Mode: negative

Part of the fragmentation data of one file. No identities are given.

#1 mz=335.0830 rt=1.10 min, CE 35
167.0076 100

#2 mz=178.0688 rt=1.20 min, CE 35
134.1004 100

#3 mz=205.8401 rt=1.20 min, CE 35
108.9647 8
117.0953 18
120.0635 72
125.0078 9
125.9292 96
127.0194 12
145.0797 11
147.0702 100
162.8214 28
163.9794 11
170.7935 14
177.9726 9
185.1744 9
186.9565 59
187.1577 20
188.0089 28
188.1627 25
188.8969 38
188.9158 48

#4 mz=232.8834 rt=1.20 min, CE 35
96.9598 100
112.9365 2
144.9089 4
145.9429 4
152.0712 4
152.9172 19
153.8680 2
161.0032 5
173.0451 3
188.9981 25
189.9027 5
208.9208 5
214.0352 3
214.0713 2
214.8727 10
214.8915 3
232.8836 71

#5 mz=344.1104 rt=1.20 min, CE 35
212.0672 100
213.0711 6

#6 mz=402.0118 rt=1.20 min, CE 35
167.0208 16
188.0020 23
191.0195 100
192.0229 5
195.9467 2
235.0143 5
235.0392 3
254.9821 9
257.9472 2
269.0268 4
277.0189 6
295.9625 3
297.9971 5
298.9724 14
299.0008 69
300.9312 2
313.9707 3
321.9998 6
340.0101 2
341.0114 6
357.0262 3
357.9026 9
357.9622 4
358.9934 8
363.8897 3
366.0913 15
370.0782 2
382.9090 3
384.0005 29
384.9724 9
385.0031 3

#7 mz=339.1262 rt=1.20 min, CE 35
101.0336 3
113.0348 33
115.0143 3
129.0317 4
157.0290 17
163.0763 100
164.0805 4
175.0416 14
193.0539 3
203.0752 3
263.1024 10
279.0989 19
321.1146 6

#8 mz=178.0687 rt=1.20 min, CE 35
133.9941 100

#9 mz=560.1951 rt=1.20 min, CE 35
345.0840 12
348.1645 5
445.1567 53
445.1891 3
446.1601 6
462.1447 2
462.2175 72
463.1971 3
463.2025 8
464.2051 4
480.2295 100
481.2330 15
542.1817 3
543.1652 60
544.1687 9

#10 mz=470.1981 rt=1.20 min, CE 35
170.0636 11
249.0868 14
290.1171 100
291.1206 8
308.1293 27
309.1327 2
350.1436 13
380.1569 22
381.1608 2
410.1701 85
411.1738 10
452.1847 4

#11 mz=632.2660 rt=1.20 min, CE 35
290.1177 95
291.1213 8
341.1433 3
410.1707 4
470.1970 37
471.2006 5
512.2111 5
554.2253 11
555.2292 2
572.2375 100
573.2410 18

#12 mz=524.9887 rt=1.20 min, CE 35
191.0194 5
332.9499 14
352.8452 6
426.8685 3
427.0104 100
428.0142 11
488.8692 17
489.8729 3

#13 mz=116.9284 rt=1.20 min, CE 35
59.0132 3
69.0339 6
71.0130 8
73.0288 53
74.0241 100
99.0078 15
99.0443 3

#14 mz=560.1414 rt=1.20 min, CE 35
345.0490 12
348.1287 7
445.1128 56
445.1445 4
446.1158 5
462.1722 76
463.1523 14
464.1598 4
480.1827 100
481.1858 15
542.1298 3
543.1128 62
544.1157 7

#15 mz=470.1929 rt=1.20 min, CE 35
170.0584 10
249.0816 17
290.1120 100
291.1156 9
308.1242 27
309.1277 2
350.1385 11
380.1517 20
410.1649 75
411.1687 10
452.1794 4

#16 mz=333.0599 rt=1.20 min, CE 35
152.9952 61
171.0057 100
172.0089 2
173.9657 2
213.0162 6
241.0114 18
243.0269 9
273.0377 28
315.0483 16

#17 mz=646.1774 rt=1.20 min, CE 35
290.0877 2
355.0871 3
462.0911 6
547.9645 2
566.2189 100
567.2217 19

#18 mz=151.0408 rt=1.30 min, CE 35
107.9245 100
132.9091 11

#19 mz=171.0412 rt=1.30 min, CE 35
78.9577 14
101.0418 5
127.0486 100
128.0519 3
129.0358 2
152.9631 4

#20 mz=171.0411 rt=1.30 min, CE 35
71.0127 2
78.9577 100
84.0443 4
96.9582 7
98.9562 3
101.0418 45
112.0384 3
114.0538 4
126.0533 7
127.0738 13
128.0517 27
128.0688 15
129.0359 16
129.0642 4
130.0847 3
135.0543 3
151.9708 6
152.9630 28
152.9785 5
153.0636 7
154.0111 8
160.9737 3
161.9587 4

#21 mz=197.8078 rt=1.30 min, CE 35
97.0400 3
113.0351 2
138.0301 3
138.9701 2
140.0462 16
141.0299 3
152.0460 2
154.0494 5
154.0618 17
160.8417 36
162.8387 100
169.0727 54
170.0761 4
179.0570 25
182.0440 4

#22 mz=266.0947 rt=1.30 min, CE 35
115.0123 4
116.0268 7
128.0456 52
137.0389 100
138.0422 3
145.0735 2
146.0770 2
147.0781 2
178.0331 25
183.0930 8
188.0544 3
188.0720 4
204.0871 4
205.1411 2
213.1429 2
221.9486 4
221.9645 4
223.1283 5
223.1535 8
228.0512 2
229.8859 2
248.8428 2
249.0840 6
249.1347 2

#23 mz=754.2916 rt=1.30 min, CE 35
243.0536 6
264.0561 6
387.1093 11
405.1215 53
406.1247 4
492.2213 7
530.1798 4
572.1931 3
590.2064 100
591.2098 13
608.2181 15
632.2660 6
633.2679 8
634.2705 18
656.2254 5

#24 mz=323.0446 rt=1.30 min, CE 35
96.9598 2
111.0083 2
153.0552 2
167.0207 2
195.0659 100
196.0693 9
212.9852 4
218.9882 4
233.0123 73
234.0155 5
236.9989 3
243.0872 16
261.9544 2
279.9652 4
287.0227 2
304.0551 2
304.9157 2
305.9440 13

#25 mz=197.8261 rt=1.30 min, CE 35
72.0513 12
96.9681 4
127.0624 56
128.0656 4
134.0729 3
135.0932 5
138.9829 21
140.0589 55
141.0621 4
151.0746 21
153.1057 14
154.0393 7
154.0758 91
155.0791 9
160.8564 38
162.8536 100
169.0881 13
179.0734 3
179.0874 3
180.0285 3
180.9972 4

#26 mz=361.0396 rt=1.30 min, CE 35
111.0085 8
167.0208 6
191.0195 100
192.0229 6
213.0013 3
241.9765 3
253.9886 4
254.9902 4
256.9713 9
260.9984 7
273.9050 3
315.1312 4
316.9601 4
317.8951 3
334.9674 3
342.9303 2
343.0036 3
343.0288 7
344.1110 2

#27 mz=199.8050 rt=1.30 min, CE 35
74.0064 4
78.9583 3
96.9594 9
110.9692 3
128.0346 3
130.0502 4
136.0068 30
138.9702 39
156.0659 3
162.8387 100
163.8390 4
164.8357 93
186.9146 4

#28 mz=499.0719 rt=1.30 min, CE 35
167.0209 2
189.0403 2
191.0195 100
192.0229 4
213.0014 8
307.0438 4
308.9439 5
309.9186 3
326.9444 10
373.0392 2
378.1038 5
379.0516 4
389.0046 2
393.0055 5
394.9851 8
400.9206 8
401.9753 2
410.9156 2
411.8306 3
411.9507 5
426.9412 3
437.8196 2
454.8414 6
455.8251 7
462.9828 3
480.9883 3
481.0586 12

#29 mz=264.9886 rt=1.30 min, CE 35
96.9597 100
167.0206 4

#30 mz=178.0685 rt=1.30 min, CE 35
134.0426 100

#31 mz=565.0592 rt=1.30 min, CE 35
467.0904 100
468.0929 14

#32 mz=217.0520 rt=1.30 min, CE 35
59.0205 7
71.0216 9
87.0181 2
89.0339 31
90.0374 2
101.0350 20
102.0385 2
113.0362 10
119.0473 14
128.0483 3
131.0485 7
143.0496 12
149.0608 5
160.0778 3
161.0619 18
162.0654 3
173.1107 3
179.0742 100
180.0777 14
181.0787 6
181.0897 8
199.0923 27
200.0767 2
200.0961 2

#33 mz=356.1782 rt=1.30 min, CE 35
110.0799 7
113.0323 6
125.0004 3
174.0542 2
180.1285 100
181.1322 8
280.1541 42
281.1576 4
294.1708 5
296.1504 6
338.1652 8
338.2012 3

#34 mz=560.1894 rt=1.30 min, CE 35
345.0781 13
348.1589 6
445.1510 53
445.1827 5
446.1542 6
462.2118 70
463.1973 22
464.1990 4
480.2239 100
481.2273 13
516.1950 2
542.1768 3
543.1596 60
544.1635 8

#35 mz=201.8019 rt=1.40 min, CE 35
74.9905 5
79.9571 12
84.0450 10
87.0445 5
96.9595 9
100.0397 4
102.0554 5
112.0400 22
115.0394 5
120.9958 7
122.0606 5
127.0507 13
128.0346 6
128.9001 5
136.9910 53
139.1124 23
140.0713 35
141.0664 26
143.0344 7
145.0613 8
145.0977 7
156.0661 11
156.9586 8
157.0613 9
157.0976 8
158.0451 8
158.0817 16
159.0772 13
159.1137 16
164.8357 38
166.8327 14
183.0770 52
183.1135 100
184.0247 12
184.0611 19
184.1168 12

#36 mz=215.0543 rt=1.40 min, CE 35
179.0220 100
180.0654 4

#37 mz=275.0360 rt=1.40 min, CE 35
96.9706 9
125.0046 17
129.0326 2
155.0623 3
168.9075 3
188.0014 4
195.0708 100
196.0743 6
211.0940 3
239.9128 3
248.9601 3
257.1045 2

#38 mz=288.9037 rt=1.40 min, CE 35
125.8837 11
128.0462 6
160.8560 26
170.0605 3
199.9588 2
199.9955 3
200.0741 20
208.9287 7
230.0872 3
231.1189 2
250.9273 2
252.9229 100
253.9258 6
254.0897 2
258.9496 2
270.0975 2
270.1341 3
270.9507 6
272.1017 5

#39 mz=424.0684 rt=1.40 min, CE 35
295.0241 100
296.0276 9

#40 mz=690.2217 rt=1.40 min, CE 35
330.1058 3
348.0734 2
534.1871 14
632.2557 100
633.2593 20
